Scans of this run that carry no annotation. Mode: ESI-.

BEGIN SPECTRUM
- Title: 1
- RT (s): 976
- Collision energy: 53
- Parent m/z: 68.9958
[64.717, 1.00]
[63.140, 0.99]
END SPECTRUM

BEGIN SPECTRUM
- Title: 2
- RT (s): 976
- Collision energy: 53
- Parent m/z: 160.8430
[160.844, 1.00]
[61.988, 0.24]
[91.993, 0.24]
[133.169, 0.17]
[100.985, 0.15]
END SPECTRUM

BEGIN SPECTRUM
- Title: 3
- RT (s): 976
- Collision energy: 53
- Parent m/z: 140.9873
[68.996, 1.00]
[91.992, 0.95]
[110.597, 0.55]
[104.649, 0.52]
[133.562, 0.52]
[118.855, 0.48]
[58.520, 0.44]
END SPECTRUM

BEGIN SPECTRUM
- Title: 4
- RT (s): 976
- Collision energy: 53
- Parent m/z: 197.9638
[61.988, 1.00]
[68.996, 0.33]
[103.978, 0.08]
[112.987, 0.05]
[55.064, 0.03]
[61.069, 0.03]
[63.033, 0.03]
END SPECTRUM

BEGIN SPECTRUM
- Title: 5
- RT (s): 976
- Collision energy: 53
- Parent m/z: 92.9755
[65.015, 1.00]
[58.883, 0.69]
[82.820, 0.63]
[79.862, 0.61]
END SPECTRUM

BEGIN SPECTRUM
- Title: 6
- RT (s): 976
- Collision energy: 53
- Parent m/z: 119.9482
[61.988, 1.00]
[91.989, 0.10]
[91.995, 0.06]
[59.888, 0.05]
[56.999, 0.04]
[71.024, 0.04]
END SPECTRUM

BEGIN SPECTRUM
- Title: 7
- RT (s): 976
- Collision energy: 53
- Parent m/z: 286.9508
[68.996, 1.00]
[214.916, 0.19]
[91.991, 0.14]
[112.987, 0.12]
[136.101, 0.06]
[116.967, 0.06]
END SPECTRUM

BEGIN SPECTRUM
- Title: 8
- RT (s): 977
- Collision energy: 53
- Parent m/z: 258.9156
[91.991, 1.00]
[102.950, 0.87]
[87.926, 0.68]
[198.072, 0.45]
[74.938, 0.34]
END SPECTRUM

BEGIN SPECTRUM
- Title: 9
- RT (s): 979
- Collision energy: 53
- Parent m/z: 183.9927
[68.996, 1.00]
[69.999, 0.51]
[113.990, 0.28]
[112.987, 0.11]
[147.114, 0.03]
[68.013, 0.02]
END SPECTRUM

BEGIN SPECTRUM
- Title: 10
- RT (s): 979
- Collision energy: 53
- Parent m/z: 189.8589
[61.988, 1.00]
[143.867, 0.63]
[161.877, 0.40]
[189.860, 0.05]
[127.092, 0.05]
END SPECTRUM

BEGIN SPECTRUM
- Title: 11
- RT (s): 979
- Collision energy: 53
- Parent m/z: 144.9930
[80.996, 1.00]
[98.973, 0.74]
[78.966, 0.63]
[115.923, 0.16]
[78.055, 0.16]
[129.938, 0.14]
END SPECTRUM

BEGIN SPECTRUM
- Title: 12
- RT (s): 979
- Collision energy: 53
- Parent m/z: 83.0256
[83.026, 1.00]
[75.034, 0.07]
[63.866, 0.07]
[61.113, 0.06]
[56.210, 0.06]
[56.920, 0.06]
[51.359, 0.05]
[50.487, 0.05]
END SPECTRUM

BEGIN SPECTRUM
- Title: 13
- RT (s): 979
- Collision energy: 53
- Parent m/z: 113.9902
[68.996, 1.00]
[69.999, 0.96]
[91.992, 0.30]
[103.023, 0.17]
[70.909, 0.13]
END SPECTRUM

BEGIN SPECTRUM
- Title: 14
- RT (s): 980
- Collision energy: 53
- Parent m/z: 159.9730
[61.988, 1.00]
[141.869, 0.05]
[91.992, 0.03]
[154.074, 0.03]
[72.101, 0.03]
[89.869, 0.03]
END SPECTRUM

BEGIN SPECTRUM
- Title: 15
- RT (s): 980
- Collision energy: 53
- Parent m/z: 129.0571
[84.944, 1.00]
[91.991, 0.13]
[61.988, 0.11]
[101.062, 0.10]
END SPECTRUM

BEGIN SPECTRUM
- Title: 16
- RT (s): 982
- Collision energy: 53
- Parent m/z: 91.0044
[83.658, 1.00]
[60.669, 0.94]
[61.265, 0.83]
[71.015, 0.82]
[50.571, 0.76]
END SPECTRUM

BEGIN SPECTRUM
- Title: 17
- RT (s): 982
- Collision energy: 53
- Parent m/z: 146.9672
[61.988, 1.00]
END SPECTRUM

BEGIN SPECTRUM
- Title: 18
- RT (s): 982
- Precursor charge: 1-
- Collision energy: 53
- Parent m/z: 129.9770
[61.988, 1.00]
END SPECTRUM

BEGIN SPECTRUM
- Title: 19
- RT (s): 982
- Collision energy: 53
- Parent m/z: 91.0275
[88.896, 1.00]
END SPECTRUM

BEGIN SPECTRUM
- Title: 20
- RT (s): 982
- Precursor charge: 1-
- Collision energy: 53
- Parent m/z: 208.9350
[68.996, 1.00]
[111.018, 0.19]
[154.949, 0.19]
[68.064, 0.18]
[155.018, 0.18]
END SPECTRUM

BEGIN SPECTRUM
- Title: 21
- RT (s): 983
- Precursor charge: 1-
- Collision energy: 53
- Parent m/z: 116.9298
[99.927, 1.00]
[116.930, 0.37]
[64.943, 0.10]
[73.030, 0.09]
END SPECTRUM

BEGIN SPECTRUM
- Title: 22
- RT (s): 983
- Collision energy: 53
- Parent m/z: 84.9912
[84.991, 1.00]
[78.487, 0.10]
[53.759, 0.09]
END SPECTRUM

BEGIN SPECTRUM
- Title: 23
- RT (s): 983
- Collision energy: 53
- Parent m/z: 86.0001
[86.000, 1.00]
[75.874, 0.22]
[67.729, 0.21]
END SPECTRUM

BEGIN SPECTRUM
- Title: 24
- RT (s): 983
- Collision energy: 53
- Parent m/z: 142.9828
[91.992, 1.00]
[78.436, 0.48]
[59.411, 0.46]
[75.009, 0.39]
[50.187, 0.34]
END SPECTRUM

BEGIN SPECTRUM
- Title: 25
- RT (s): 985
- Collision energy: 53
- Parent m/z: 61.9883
[61.988, 1.00]
END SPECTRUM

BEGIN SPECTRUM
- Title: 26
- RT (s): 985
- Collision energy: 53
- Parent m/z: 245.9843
[61.988, 1.00]
END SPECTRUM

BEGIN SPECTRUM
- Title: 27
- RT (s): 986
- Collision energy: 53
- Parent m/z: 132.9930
[68.996, 1.00]
[112.987, 0.17]
[91.989, 0.05]
[71.886, 0.04]
END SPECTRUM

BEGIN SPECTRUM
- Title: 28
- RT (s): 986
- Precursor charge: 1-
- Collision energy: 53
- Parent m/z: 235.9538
[61.988, 1.00]
[91.993, 0.09]
[105.452, 0.04]
[72.239, 0.04]
END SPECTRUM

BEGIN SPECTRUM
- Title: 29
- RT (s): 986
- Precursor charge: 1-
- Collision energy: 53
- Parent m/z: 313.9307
[61.988, 1.00]
[91.989, 0.06]
[299.100, 0.05]
[302.768, 0.05]
[103.873, 0.05]
[91.994, 0.04]
END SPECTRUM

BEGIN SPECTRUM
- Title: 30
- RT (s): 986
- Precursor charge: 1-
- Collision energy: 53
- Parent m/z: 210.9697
[68.996, 1.00]
[91.993, 0.09]
[173.013, 0.08]
[202.229, 0.08]
[139.131, 0.07]
END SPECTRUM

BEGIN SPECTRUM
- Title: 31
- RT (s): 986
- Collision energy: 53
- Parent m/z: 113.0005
[68.996, 1.00]
END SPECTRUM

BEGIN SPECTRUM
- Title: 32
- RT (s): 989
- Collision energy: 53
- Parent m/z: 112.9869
[68.996, 1.00]
[112.987, 0.04]
END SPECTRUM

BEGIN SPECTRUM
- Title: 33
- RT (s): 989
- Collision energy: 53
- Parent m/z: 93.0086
[93.010, 1.00]
[65.014, 0.46]
[65.883, 0.45]
END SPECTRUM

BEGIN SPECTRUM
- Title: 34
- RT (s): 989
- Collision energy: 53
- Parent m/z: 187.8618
[61.988, 1.00]
[141.869, 0.54]
[159.880, 0.36]
[91.990, 0.06]
[187.861, 0.04]
[75.895, 0.02]
END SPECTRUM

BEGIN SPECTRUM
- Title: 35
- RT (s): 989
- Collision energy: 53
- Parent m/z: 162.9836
[61.988, 1.00]
[118.994, 0.58]
[65.892, 0.22]
END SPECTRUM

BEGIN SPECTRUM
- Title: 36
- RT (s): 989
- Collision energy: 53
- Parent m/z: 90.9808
[72.253, 1.00]
[87.392, 0.91]
[72.535, 0.91]
[59.662, 0.75]
[52.464, 0.70]
END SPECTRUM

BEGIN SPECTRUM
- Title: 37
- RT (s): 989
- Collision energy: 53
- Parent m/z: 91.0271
[82.053, 1.00]
[88.524, 0.96]
[83.855, 0.88]
[69.158, 0.84]
[50.119, 0.84]
END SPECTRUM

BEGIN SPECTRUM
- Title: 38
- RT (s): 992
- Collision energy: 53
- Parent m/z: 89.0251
[89.025, 1.00]
[71.014, 0.04]
[64.882, 0.03]
END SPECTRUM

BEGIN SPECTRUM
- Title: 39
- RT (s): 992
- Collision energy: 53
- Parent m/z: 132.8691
[132.869, 1.00]
[68.996, 0.93]
[112.987, 0.20]
[52.177, 0.03]
[79.777, 0.03]
END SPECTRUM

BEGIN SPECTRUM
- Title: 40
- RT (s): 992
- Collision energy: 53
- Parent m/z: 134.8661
[134.867, 1.00]
[91.991, 0.03]
[106.982, 0.03]
[53.696, 0.02]
END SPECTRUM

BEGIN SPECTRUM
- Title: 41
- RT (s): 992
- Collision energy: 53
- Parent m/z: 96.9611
[96.961, 1.00]
[79.958, 0.36]
[78.959, 0.26]
[61.955, 0.02]
END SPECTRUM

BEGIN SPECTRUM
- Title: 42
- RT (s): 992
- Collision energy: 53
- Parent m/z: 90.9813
[75.434, 1.00]
[87.108, 0.96]
[88.207, 0.82]
[63.288, 0.76]
[71.652, 0.71]
END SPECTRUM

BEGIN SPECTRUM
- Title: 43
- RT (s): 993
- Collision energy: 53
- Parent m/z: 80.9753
[65.000, 1.00]
[51.907, 0.96]
[77.001, 0.85]
[70.912, 0.84]
[66.014, 0.83]
[69.077, 0.83]
[61.971, 0.81]
[77.999, 0.74]
[53.900, 0.68]
[50.986, 0.65]
END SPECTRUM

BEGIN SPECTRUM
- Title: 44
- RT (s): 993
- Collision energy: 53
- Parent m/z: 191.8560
[61.988, 1.00]
[145.864, 0.44]
[163.874, 0.31]
[91.992, 0.27]
[110.892, 0.16]
[56.913, 0.14]
END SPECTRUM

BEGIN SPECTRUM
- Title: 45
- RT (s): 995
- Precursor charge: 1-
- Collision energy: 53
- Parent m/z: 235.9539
[61.988, 1.00]
END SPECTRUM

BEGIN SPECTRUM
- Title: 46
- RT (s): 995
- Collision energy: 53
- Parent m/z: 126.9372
[82.947, 1.00]
[100.926, 0.05]
[91.991, 0.05]
END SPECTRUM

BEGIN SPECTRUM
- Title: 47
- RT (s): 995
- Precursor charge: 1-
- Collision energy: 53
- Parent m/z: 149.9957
[149.996, 1.00]
[84.743, 0.41]
[85.661, 0.38]
[96.946, 0.36]
[70.184, 0.35]
[51.489, 0.35]
[66.089, 0.34]
[57.496, 0.33]
[50.723, 0.30]
[50.137, 0.30]
END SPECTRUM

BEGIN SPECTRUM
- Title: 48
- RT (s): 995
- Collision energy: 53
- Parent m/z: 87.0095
[87.010, 1.00]
[60.056, 0.46]
[68.095, 0.41]
[60.052, 0.40]
END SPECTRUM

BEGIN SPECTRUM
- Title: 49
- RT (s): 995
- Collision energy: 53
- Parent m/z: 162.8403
[162.840, 1.00]
[61.988, 0.46]
[118.994, 0.28]
[91.990, 0.22]
[124.888, 0.18]
END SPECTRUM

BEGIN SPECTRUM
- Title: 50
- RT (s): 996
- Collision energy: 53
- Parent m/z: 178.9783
[84.991, 1.00]
[79.979, 0.07]
[109.167, 0.07]
[56.268, 0.07]
[112.735, 0.06]
END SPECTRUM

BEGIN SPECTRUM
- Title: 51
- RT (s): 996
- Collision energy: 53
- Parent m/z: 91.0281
[71.869, 1.00]
END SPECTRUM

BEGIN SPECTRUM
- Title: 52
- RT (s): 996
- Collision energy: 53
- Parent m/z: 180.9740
[92.921, 1.00]
[83.025, 0.77]
[133.871, 0.36]
[172.584, 0.34]
[54.766, 0.33]
[54.848, 0.28]
END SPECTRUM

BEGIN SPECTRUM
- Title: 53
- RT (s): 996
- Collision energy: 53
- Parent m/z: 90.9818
[62.911, 1.00]
[80.898, 0.97]
END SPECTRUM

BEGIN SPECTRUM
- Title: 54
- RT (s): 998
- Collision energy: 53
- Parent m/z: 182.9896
[68.996, 1.00]
[112.987, 0.30]
END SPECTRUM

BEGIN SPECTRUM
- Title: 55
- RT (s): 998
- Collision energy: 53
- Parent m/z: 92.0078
[58.776, 1.00]
[65.015, 0.97]
[70.777, 0.94]
[77.892, 0.86]
[73.397, 0.73]
[55.792, 0.72]
END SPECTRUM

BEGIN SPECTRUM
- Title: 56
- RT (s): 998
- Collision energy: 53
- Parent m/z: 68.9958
[57.978, 1.00]
[65.504, 0.98]
[62.904, 0.96]
[54.045, 0.86]
END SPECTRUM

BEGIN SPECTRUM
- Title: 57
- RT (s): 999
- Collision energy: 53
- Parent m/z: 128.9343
[84.944, 1.00]
[121.418, 0.09]
[76.043, 0.09]
[108.777, 0.09]
[84.657, 0.09]
[112.463, 0.08]
[97.464, 0.08]
[77.293, 0.08]
END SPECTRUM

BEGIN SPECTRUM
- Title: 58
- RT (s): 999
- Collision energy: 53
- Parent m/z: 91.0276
[89.202, 1.00]
[80.113, 0.97]
[84.742, 0.85]
END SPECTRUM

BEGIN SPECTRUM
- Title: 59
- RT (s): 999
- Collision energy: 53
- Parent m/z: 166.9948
[68.996, 1.00]
[87.316, 0.11]
[160.176, 0.11]
[58.043, 0.11]
[87.567, 0.10]
[109.448, 0.10]
[53.355, 0.09]
[58.701, 0.09]
END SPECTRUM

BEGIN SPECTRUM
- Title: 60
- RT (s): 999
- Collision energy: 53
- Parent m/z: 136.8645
[136.864, 1.00]
[93.036, 0.31]
[53.202, 0.11]
[117.367, 0.10]
[86.704, 0.10]
[84.770, 0.09]
[52.002, 0.09]
[72.160, 0.09]
END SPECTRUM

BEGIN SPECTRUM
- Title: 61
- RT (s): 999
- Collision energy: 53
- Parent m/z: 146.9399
[61.988, 1.00]
END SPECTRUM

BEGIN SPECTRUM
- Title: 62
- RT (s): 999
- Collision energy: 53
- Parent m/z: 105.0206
[59.014, 1.00]
[91.992, 0.20]
END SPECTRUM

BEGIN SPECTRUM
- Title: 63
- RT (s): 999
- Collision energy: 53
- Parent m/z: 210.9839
[68.996, 1.00]
[91.991, 0.14]
[112.987, 0.10]
[50.065, 0.06]
[53.943, 0.05]
[51.048, 0.05]
END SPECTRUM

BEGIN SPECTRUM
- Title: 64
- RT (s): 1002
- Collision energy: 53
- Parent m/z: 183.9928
[68.996, 1.00]
[69.999, 0.51]
[113.990, 0.23]
[112.987, 0.10]
[91.990, 0.04]
END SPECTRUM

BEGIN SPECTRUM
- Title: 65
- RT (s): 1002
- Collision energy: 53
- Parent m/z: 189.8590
[61.988, 1.00]
[143.867, 0.52]
[161.877, 0.38]
[189.859, 0.06]
[91.991, 0.04]
[176.193, 0.03]
[94.943, 0.03]
END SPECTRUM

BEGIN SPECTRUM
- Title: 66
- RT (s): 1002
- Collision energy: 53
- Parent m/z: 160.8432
[160.843, 1.00]
[61.988, 0.39]
[105.082, 0.15]
[110.908, 0.15]
[91.989, 0.15]
[71.081, 0.14]
[75.032, 0.13]
END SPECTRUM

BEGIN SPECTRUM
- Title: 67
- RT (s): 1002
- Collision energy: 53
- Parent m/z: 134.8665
[134.867, 1.00]
[91.992, 0.06]
[89.025, 0.04]
[110.875, 0.03]
[57.995, 0.03]
END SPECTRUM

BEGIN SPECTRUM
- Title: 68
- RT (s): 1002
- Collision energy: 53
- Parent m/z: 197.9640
[61.988, 1.00]
[68.996, 0.26]
[103.978, 0.09]
[91.991, 0.05]
[112.987, 0.04]
[196.159, 0.03]
END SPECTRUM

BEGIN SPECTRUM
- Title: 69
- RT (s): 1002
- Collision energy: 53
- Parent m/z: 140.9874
[68.996, 1.00]
[63.729, 0.42]
[106.696, 0.42]
[51.032, 0.36]
[55.418, 0.34]
END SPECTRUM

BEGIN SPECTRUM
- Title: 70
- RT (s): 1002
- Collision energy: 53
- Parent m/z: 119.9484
[61.988, 1.00]
[79.067, 0.05]
[90.666, 0.05]
[70.271, 0.05]
[73.543, 0.05]
[54.459, 0.04]
END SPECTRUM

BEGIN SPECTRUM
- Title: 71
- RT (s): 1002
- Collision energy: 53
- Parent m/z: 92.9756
[65.014, 1.00]
[65.999, 0.71]
END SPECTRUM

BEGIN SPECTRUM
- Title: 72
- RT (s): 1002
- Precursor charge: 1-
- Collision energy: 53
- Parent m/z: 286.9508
[68.996, 1.00]
[214.915, 0.15]
[112.987, 0.11]
[91.990, 0.11]
[74.934, 0.05]
END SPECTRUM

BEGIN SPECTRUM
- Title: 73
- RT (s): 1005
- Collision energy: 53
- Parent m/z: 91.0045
[67.340, 1.00]
[67.073, 0.94]
[72.834, 0.93]
[53.519, 0.90]
[51.031, 0.88]
END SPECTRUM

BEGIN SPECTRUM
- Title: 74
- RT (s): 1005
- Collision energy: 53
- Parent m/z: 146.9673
[61.988, 1.00]
END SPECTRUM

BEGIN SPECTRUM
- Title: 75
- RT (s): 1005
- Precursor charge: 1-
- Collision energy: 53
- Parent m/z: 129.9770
[61.988, 1.00]
[67.702, 0.02]
END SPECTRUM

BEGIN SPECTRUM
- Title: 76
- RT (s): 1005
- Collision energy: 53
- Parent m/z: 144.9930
[80.996, 1.00]
[78.966, 0.63]
[98.973, 0.60]
[91.990, 0.18]
[123.070, 0.14]
END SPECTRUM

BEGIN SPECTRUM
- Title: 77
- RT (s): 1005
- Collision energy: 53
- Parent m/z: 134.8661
[134.867, 1.00]
[117.576, 0.04]
[79.827, 0.04]
[73.234, 0.03]
[118.490, 0.03]
[67.947, 0.03]
[78.256, 0.03]
[82.185, 0.03]
[94.234, 0.03]
END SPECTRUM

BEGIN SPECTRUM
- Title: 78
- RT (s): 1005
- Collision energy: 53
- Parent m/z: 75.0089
[75.009, 1.00]
[72.993, 0.05]
[61.799, 0.04]
[57.129, 0.03]
[50.365, 0.03]
END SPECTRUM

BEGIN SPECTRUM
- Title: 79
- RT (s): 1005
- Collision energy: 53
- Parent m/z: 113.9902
[68.996, 1.00]
[69.999, 0.80]
[79.066, 0.13]
[82.011, 0.12]
END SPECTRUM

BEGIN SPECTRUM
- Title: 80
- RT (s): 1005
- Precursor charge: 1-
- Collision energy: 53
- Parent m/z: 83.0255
[83.026, 1.00]
END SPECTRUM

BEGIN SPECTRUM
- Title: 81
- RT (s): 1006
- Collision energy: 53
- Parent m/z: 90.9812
[56.864, 1.00]
[87.851, 0.92]
END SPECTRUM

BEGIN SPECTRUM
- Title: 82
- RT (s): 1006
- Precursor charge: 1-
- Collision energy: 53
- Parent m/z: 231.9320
[61.988, 1.00]
[99.927, 0.63]
[91.992, 0.28]
[64.192, 0.13]
[82.509, 0.13]
[67.867, 0.12]
[59.745, 0.11]
END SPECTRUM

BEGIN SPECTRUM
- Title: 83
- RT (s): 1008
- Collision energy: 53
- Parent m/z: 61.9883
[61.988, 1.00]
END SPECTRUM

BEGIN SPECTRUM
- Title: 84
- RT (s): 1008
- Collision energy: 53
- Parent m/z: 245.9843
[61.988, 1.00]
END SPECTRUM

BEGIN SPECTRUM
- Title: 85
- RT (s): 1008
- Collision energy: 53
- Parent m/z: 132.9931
[68.996, 1.00]
[112.987, 0.14]
[106.215, 0.04]
[54.545, 0.04]
[75.524, 0.04]
[64.508, 0.03]
END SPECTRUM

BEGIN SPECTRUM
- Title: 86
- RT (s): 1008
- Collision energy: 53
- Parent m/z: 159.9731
[61.988, 1.00]
[141.869, 0.05]
[57.950, 0.03]
END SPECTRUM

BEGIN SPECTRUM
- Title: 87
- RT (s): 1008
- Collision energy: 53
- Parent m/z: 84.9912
[84.991, 1.00]
[79.208, 0.10]
[64.053, 0.10]
END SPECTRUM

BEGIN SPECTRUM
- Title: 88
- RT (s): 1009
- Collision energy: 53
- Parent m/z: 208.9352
[68.996, 1.00]
[91.991, 0.26]
[197.488, 0.21]
[71.526, 0.21]
[51.726, 0.20]
[188.075, 0.20]
[105.602, 0.19]
[103.695, 0.18]
END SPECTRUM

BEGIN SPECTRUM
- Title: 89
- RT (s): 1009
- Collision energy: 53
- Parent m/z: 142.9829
[78.960, 1.00]
[82.993, 0.85]
[59.456, 0.81]
[69.828, 0.74]
[74.851, 0.72]
[60.274, 0.67]
[57.496, 0.66]
[75.009, 0.65]
END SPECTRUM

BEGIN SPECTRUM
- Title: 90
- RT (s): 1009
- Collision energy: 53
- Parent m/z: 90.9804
[62.034, 1.00]
[56.662, 0.96]
[56.415, 0.96]
[54.506, 0.91]
[57.543, 0.86]
END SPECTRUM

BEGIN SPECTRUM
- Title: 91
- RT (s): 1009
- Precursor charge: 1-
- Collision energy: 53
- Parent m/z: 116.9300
[99.927, 1.00]
[116.930, 0.57]
[89.057, 0.09]
[77.930, 0.09]
[58.059, 0.08]
[50.024, 0.08]
END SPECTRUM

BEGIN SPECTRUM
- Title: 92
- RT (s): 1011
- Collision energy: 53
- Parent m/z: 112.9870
[68.996, 1.00]
[112.987, 0.04]
END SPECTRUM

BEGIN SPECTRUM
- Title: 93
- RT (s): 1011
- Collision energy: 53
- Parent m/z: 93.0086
[93.010, 1.00]
[69.700, 0.65]
[82.723, 0.63]
[67.942, 0.59]
END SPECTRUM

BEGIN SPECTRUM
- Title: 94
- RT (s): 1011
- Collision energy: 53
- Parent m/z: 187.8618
[61.988, 1.00]
[141.869, 0.55]
[159.880, 0.37]
[91.992, 0.06]
[187.862, 0.04]
[119.930, 0.02]
END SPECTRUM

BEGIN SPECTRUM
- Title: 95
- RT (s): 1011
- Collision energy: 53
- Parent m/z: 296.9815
[68.996, 1.00]
[112.987, 0.12]
[214.914, 0.06]
[91.990, 0.03]
[273.035, 0.02]
[63.921, 0.02]
END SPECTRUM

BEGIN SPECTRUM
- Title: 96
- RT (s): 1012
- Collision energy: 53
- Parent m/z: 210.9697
[68.996, 1.00]
[112.987, 0.12]
[91.991, 0.07]
[81.875, 0.07]
END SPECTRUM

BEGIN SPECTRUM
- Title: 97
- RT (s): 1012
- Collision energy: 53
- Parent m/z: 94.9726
[51.771, 1.00]
[83.950, 0.99]
[74.717, 0.98]
[62.135, 0.98]
[58.788, 0.87]
END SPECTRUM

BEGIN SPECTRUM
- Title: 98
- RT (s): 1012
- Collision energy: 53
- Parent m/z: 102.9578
[59.014, 1.00]
[91.989, 0.81]
[61.988, 0.46]
[91.994, 0.46]
[57.034, 0.34]
[79.068, 0.33]
[58.911, 0.28]
END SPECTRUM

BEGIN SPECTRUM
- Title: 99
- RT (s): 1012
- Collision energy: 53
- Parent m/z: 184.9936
[68.996, 1.00]
[91.992, 0.27]
[114.991, 0.13]
[56.703, 0.10]
END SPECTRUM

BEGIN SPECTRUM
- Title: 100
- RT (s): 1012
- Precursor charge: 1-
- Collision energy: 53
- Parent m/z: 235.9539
[61.988, 1.00]
[91.993, 0.10]
[126.887, 0.05]
[50.981, 0.04]
END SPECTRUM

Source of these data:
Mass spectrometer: Thermo Q Exactive Orbitrap
Sample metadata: run type: blank
Title: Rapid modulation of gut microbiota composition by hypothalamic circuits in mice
